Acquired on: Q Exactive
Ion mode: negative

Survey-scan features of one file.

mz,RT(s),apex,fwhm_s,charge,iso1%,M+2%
332.063,674,1.0e6,15,1,12,-
423.047,674,6.9e5,24,-,-,-
379.034,676,3.5e6,22,1,13,-
135.035,676,1.7e6,15,-,-,-
378.038,676,7.4e5,25,-,-,-
135.026,677,1.6e6,6,-,-,-
363.039,679,1.7e6,22,1,14,4
135.036,679,1.2e6,13,-,-,-
94.981,680,2.3e6,9,-,-,-
437.020,682,1.7e6,42,-,-,-
175.036,682,1.0e6,6,-,-,-
137.034,683,1.8e6,12,-,-,-
175.036,685,1.5e6,9,-,-,-
132.031,685,1.3e6,13,-,-,-
351.039,685,1.3e6,52,-,-,-
134.989,688,6.3e5,15,-,-,-
135.025,689,9.7e5,15,-,-,-
89.025,691,1.2e6,23,-,-,-
303.084,691,1.1e6,12,1,14,-
129.020,695,1.5e6,9,-,-,-
135.025,695,6.1e5,14,-,-,-
335.007,697,1.3e6,13,1,12,-
118.999,698,2.0e6,15,1,4,-
99.009,698,7.0e5,9,-,-,-
135.036,698,6.3e5,27,-,-,-
338.067,706,1.6e6,14,1,12,3
94.981,707,3.0e6,86,-,-,-
129.020,707,1.7e6,9,-,-,-
99.009,707,7.7e5,6,-,-,-
88.988,710,2.0e6,6,-,-,-
129.020,712,1.4e6,5,-,-,-
425.039,713,1.9e6,11,1,13,-
165.041,715,5.0e6,17,1,5,1
209.031,715,3.4e6,18,1,7,-
313.005,716,8.3e5,17,-,-,-
349.042,716,2.4e6,16,-,-,-
304.997,716,7.5e5,14,1,10,-
611.149,718,1.1e7,14,1,25,10
617.156,718,8.7e5,14,1,22,11
305.070,719,2.6e6,13,2,25,-
88.988,719,2.9e7,9,1,2,1
220.940,721,4.1e6,9,1,4,3
129.020,721,1.5e6,14,-,-,-
148.955,721,8.7e5,11,-,-,-
298.918,722,1.0e6,8,-,-,-
210.973,722,9.9e5,14,-,-,-
288.950,722,6.1e5,14,-,-,-
88.988,725,2.2e7,6,-,-,-
482.962,730,6.3e6,15,1,10,3
409.044,730,2.1e6,14,1,13,3
504.931,730,1.6e6,16,1,23,14
251.962,732,9.2e5,18,2,22,-
96.960,735,1.2e6,12,-,-,-
304.983,735,6.3e5,9,1,8,5
272.042,736,2.4e6,12,1,12,-
391.034,736,1.3e6,17,1,13,4
129.020,741,2.0e6,15,-,-,-
338.990,742,7.8e5,21,-,-,-
191.020,744,2.9e7,20,1,7,1
111.009,744,2.2e6,40,1,6,-
481.978,750,2.1e6,15,1,12,3
99.009,750,7.7e5,122,-,-,-
251.470,750,7.0e5,17,2,20,-
247.010,759,7.1e5,13,1,10,-
390.069,765,8.0e5,16,1,14,4
173.010,769,5.3e6,19,1,6,-
129.020,769,4.6e6,19,1,6,1
85.030,769,7.6e5,20,-,-,-
94.981,772,2.3e6,6,-,-,-
147.030,779,7.0e5,25,-,-,-
94.981,783,2.3e6,11,-,-,-
116.983,787,2.6e6,20,1,3,1
129.020,793,1.8e6,19,-,-,-
361.042,793,1.0e6,16,-,-,-
349.043,798,7.5e5,17,-,-,-
189.005,803,6.3e6,14,1,7,1
94.981,820,2.1e6,8,-,-,-
145.015,826,7.1e5,16,1,5,-
117.020,828,6.6e5,93,-,-,-
127.004,831,2.3e6,17,-,-,-
342.045,834,8.6e5,16,-,-,-
320.063,837,1.5e7,12,1,13,2
302.053,837,5.8e6,12,1,12,2
240.052,837,7.7e5,12,1,11,-
94.981,844,2.2e6,5,-,-,-
99.009,846,7.0e5,228,-,-,-
173.105,848,3.1e6,23,1,6,-
129.020,848,1.5e6,60,-,-,-
147.030,848,7.2e5,186,-,-,-
183.113,849,1.1e6,23,-,-,-
129.020,877,1.1e6,11,-,-,-
194.907,886,7.0e5,42,-,-,-
129.020,888,1.1e6,8,-,-,-
94.981,895,2.1e6,20,-,-,-
129.020,897,1.1e6,9,-,-,-
135.030,902,1.1e6,81,-,-,-
129.020,911,1.2e6,61,-,-,-
117.020,913,6.3e5,117,-,-,-
94.981,922,1.9e6,5,-,-,-
94.981,927,2.1e6,11,-,-,-
94.981,942,2.0e6,16,-,-,-
94.981,965,1.9e6,8,-,-,-
129.020,965,9.7e5,36,-,-,-
172.959,970,7.8e5,217,-,-,-
135.030,978,9.3e5,57,-,-,-
94.981,993,1.9e6,9,-,-,-
129.020,1003,8.7e5,8,-,-,-
94.981,1012,1.8e6,6,-,-,-
129.020,1013,8.0e5,6,-,-,-
129.020,1023,7.8e5,11,-,-,-
94.981,1034,1.8e6,6,-,-,-
129.020,1034,8.0e5,5,-,-,-
135.030,1041,9.2e5,23,-,-,-
129.020,1041,8.8e5,8,-,-,-
94.981,1046,1.9e6,11,-,-,-
194.906,1049,1.7e6,85,-,-,-
135.030,1049,9.1e5,66,-,-,-
129.020,1051,8.0e5,11,-,-,-
129.020,1057,7.4e5,34,-,-,-
162.961,1085,1.0e6,8,-,-,-
116.929,1087,1.7e6,67,-,-,-
94.981,1093,2.0e6,21,-,-,-
129.020,1093,7.4e5,6,-,-,-
89.025,1093,7.0e5,117,-,-,-
162.960,1097,4.4e7,7,-,-,-
117.020,1097,6.7e5,134,-,-,-
80.012,1100,2.5e6,13,-,-,-
82.975,1100,8.7e5,9,-,-,-
94.981,1101,2.3e6,16,-,-,-
277.925,1104,7.0e5,28,-,-,-
145.984,1106,3.2e6,16,1,4,-
80.012,1106,2.7e6,4,-,-,-
96.988,1106,1.4e6,15,-,-,-
402.873,1106,1.1e6,28,-,-,-
206.950,1106,7.8e5,35,-,-,-
666.283,1106,7.7e5,22,2,70,-
359.892,1106,7.3e5,28,-,-,-
253.928,1106,6.5e5,30,-,-,-
480.854,1107,7.0e5,26,-,-,-
162.960,1107,6.8e7,12,-,-,-
400.869,1107,5.6e7,27,-,-,-
334.897,1107,4.9e7,29,-,-,-
440.862,1107,2.2e7,27,1,5,-
268.925,1107,1.3e7,29,-,-,-
718.766,1107,7.0e6,23,1,10,3
930.696,1107,4.6e6,25,-,-,-
632.797,1107,4.2e6,22,1,13,-
738.761,1107,3.5e6,22,-,-,-
771.750,1107,3.1e6,23,1,12,-
204.971,1107,2.3e6,34,1,5,-
579.813,1107,2.1e6,19,1,11,-
229.936,1107,1.9e6,32,-,-,-
652.793,1107,1.8e6,23,1,18,29
376.908,1107,1.5e6,25,1,10,-
202.953,1107,1.3e6,31,-,-,-
802.743,1107,1.2e6,20,-,-,-
758.761,1107,1.0e6,25,-,-,-
189.943,1107,1.0e6,37,-,-,-
336.901,1107,9.9e5,26,-,-,-
482.872,1107,9.8e5,25,1,10,-
950.695,1107,8.7e5,16,-,-,-
683.445,1107,8.3e5,11,-,-,-
719.267,1107,8.0e5,19,2,88,-
613.302,1107,7.6e5,20,-,-,-
164.965,1107,6.9e5,34,-,-,-
970.691,1107,6.9e5,23,1,26,-
612.801,1108,1.5e7,23,-,-,-
506.833,1108,1.4e7,27,1,6,-
314.901,1108,2.1e6,26,-,-,-
310.936,1108,1.7e6,29,-,-,-
401.371,1108,1.7e6,25,1,9,-
416.900,1108,1.3e6,26,1,9,-
293.920,1108,6.7e5,26,-,-,-
824.731,1109,9.2e6,25,1,10,5
791.746,1109,2.3e6,23,1,14,-
844.730,1109,1.9e6,19,1,15,-
754.089,1109,1.0e6,17,-,-,-
82.975,1109,9.5e5,22,-,-,-
269.959,1109,6.6e5,29,-,-,-
686.282,1109,6.4e5,20,2,75,-
546.825,1110,8.0e6,26,1,8,4
368.385,1110,1.6e6,22,2,61,-
228.932,1110,7.7e7,32,-,-,-
294.904,1110,5.2e7,29,1,4,2
188.940,1110,4.9e7,34,-,-,-
122.968,1110,3.7e7,38,1,1,-
347.887,1110,2.0e7,25,1,5,-
367.883,1110,1.9e7,23,1,5,-
166.958,1110,1.8e7,38,1,2,1
100.986,1110,1.7e7,37,1,1,-
665.782,1110,4.9e6,16,-,-,-
559.817,1110,4.2e6,20,-,-,-
685.781,1110,4.0e6,20,1,12,-
145.984,1110,3.5e6,16,-,-,-
144.976,1110,2.6e6,35,-,-,-
401.872,1110,2.6e6,27,-,-,-
270.943,1110,2.1e6,29,-,-,-
453.851,1110,1.8e6,20,1,9,-
348.388,1110,1.8e6,26,2,58,-
335.900,1110,1.6e6,27,-,-,-
877.715,1110,1.5e6,22,-,-,-
184.968,1110,1.4e6,41,-,-,-
613.804,1110,1.3e6,20,1,33,-
908.713,1110,1.2e6,25,-,-,-
230.936,1110,1.1e6,32,-,-,-
484.851,1110,1.0e6,26,1,11,-
140.978,1110,9.5e5,39,-,-,-
312.915,1110,9.0e5,27,-,-,-
789.410,1110,8.3e5,19,-,-,-
983.680,1110,7.4e5,15,-,-,-
767.420,1110,7.0e5,25,-,-,-
860.054,1110,6.8e5,16,-,-,-
190.944,1110,6.2e5,31,-,-,-
526.829,1113,9.2e5,23,-,-,-
897.711,1113,1.2e6,23,1,16,-
96.988,1113,1.0e6,25,-,-,-
864.726,1113,7.4e5,23,-,-,-
171.961,1115,7.9e5,29,-,-,-
838.065,1115,6.9e5,16,-,-,-
873.385,1115,6.3e5,15,-,-,-
162.960,1116,6.4e7,19,1,1,-
164.978,1116,8.8e5,39,-,-,-
732.096,1116,6.7e5,25,-,-,-
80.012,1117,2.7e6,21,-,-,-
94.981,1117,2.1e6,9,-,-,-
124.002,1117,6.8e5,44,-,-,-
272.922,1122,1.6e6,16,-,-,-
145.984,1126,2.2e6,13,-,-,-
178.934,1137,1.1e6,6,-,-,-
310.878,1138,2.0e6,12,1,3,7
350.871,1138,1.4e6,11,1,3,7
416.843,1138,1.2e6,11,1,6,7
456.835,1138,6.1e5,9,-,-,-
116.929,1140,1.9e6,21,-,-,-
244.906,1142,2.8e6,14,1,2,7
204.914,1143,4.2e6,17,1,3,8
178.935,1144,1.2e6,12,-,-,-
138.942,1146,2.6e6,25,1,1,7
326.852,1146,1.1e6,11,1,3,12
260.880,1147,1.9e6,14,-,-,-
182.932,1147,1.7e6,29,1,3,8
72.970,1149,2.0e6,9,-,-,-
342.827,1149,9.1e5,14,1,4,20
220.888,1155,4.8e6,22,-,-,-
160.950,1155,2.8e6,12,-,-,-
139.976,1155,2.4e6,14,-,-,-
276.854,1155,1.8e6,22,1,2,-
358.800,1155,9.2e5,23,-,-,-
222.886,1155,7.1e5,22,-,-,-
116.960,1157,8.1e6,31,1,1,8
72.970,1157,2.4e6,8,-,-,-
154.916,1157,1.5e6,25,-,-,-
236.862,1160,4.9e6,20,1,3,22
95.986,1160,2.5e6,31,-,-,-
198.906,1160,2.0e6,25,-,-,-
292.828,1160,1.0e6,20,-,-,-
72.970,1163,2.1e6,17,-,-,-
